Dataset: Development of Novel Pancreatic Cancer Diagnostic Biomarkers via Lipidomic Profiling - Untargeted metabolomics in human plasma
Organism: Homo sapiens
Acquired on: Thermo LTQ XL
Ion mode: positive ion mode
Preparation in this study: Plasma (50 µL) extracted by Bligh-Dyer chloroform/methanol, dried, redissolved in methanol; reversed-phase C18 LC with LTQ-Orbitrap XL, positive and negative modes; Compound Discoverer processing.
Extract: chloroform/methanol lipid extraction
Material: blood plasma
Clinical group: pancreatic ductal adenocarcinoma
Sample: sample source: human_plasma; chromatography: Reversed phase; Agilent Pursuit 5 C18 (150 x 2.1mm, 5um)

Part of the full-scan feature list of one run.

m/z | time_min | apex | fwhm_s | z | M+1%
152.946 | 0.18 | 3.2e5 | 10 | - | -
152.946 | 0.78 | 3.5e5 | 15 | - | -
103.111 | 1.04 | 2.1e7 | 2 | - | -
145.887 | 1.05 | 3.1e5 | 2 | - | -
203.052 | 1.11 | 5.6e6 | 11 | - | -
80.947 | 1.11 | 8.2e5 | 3 | - | -
279.218 | 1.12 | 8.4e6 | 9 | 2 | 37
96.921 | 1.12 | 1.0e6 | 4 | - | -
116.070 | 1.13 | 1.1e6 | 8 | - | -
258.213 | 1.13 | 3.8e6 | 9 | 2 | 34
281.171 | 1.13 | 2.1e6 | 20 | - | -
83.046 | 1.14 | 6.9e6 | 12 | - | -
118.086 | 1.14 | 2.6e6 | 14 | - | -
219.025 | 1.20 | 4.1e6 | 11 | - | -
297.145 | 1.20 | 1.0e6 | 11 | - | -
242.924 | 1.21 | 2.0e6 | 10 | - | -
226.950 | 1.21 | 1.7e6 | 9 | - | -
174.937 | 1.21 | 1.5e6 | 9 | - | -
158.963 | 1.21 | 2.3e6 | 11 | - | -
106.950 | 1.21 | 2.1e6 | 11 | - | -
98.995 | 1.21 | 1.1e6 | 6 | - | -
115.036 | 1.21 | 1.0e6 | 10 | - | -
90.976 | 1.23 | 2.7e6 | 12 | - | -
122.924 | 1.23 | 1.3e6 | 9 | - | -
157.083 | 1.30 | 1.4e6 | 18 | - | -
166.085 | 1.30 | 1.0e6 | 8 | - | -
132.101 | 1.33 | 5.5e6 | 17 | - | -
245.114 | 1.37 | 1.2e6 | 3 | - | -
145.016 | 1.41 | 1.3e6 | 86 | - | -
205.074 | 1.45 | 1.4e6 | 85 | - | -
121.122 | 1.48 | 3.5e7 | 16 | - | -
229.140 | 1.49 | 4.5e6 | 5 | - | -
207.158 | 1.49 | 4.3e6 | 5 | - | -
224.184 | 1.49 | 2.1e6 | 4 | - | -
414.213 | 1.49 | 1.1e6 | 17 | - | -
359.202 | 1.51 | 2.1e6 | 5 | - | -
391.228 | 1.52 | 1.8e6 | 4 | - | -
241.154 | 1.62 | 9.2e5 | 4 | - | -
405.243 | 1.63 | 1.2e6 | 4 | - | -
373.218 | 1.63 | 1.1e6 | 3 | - | -
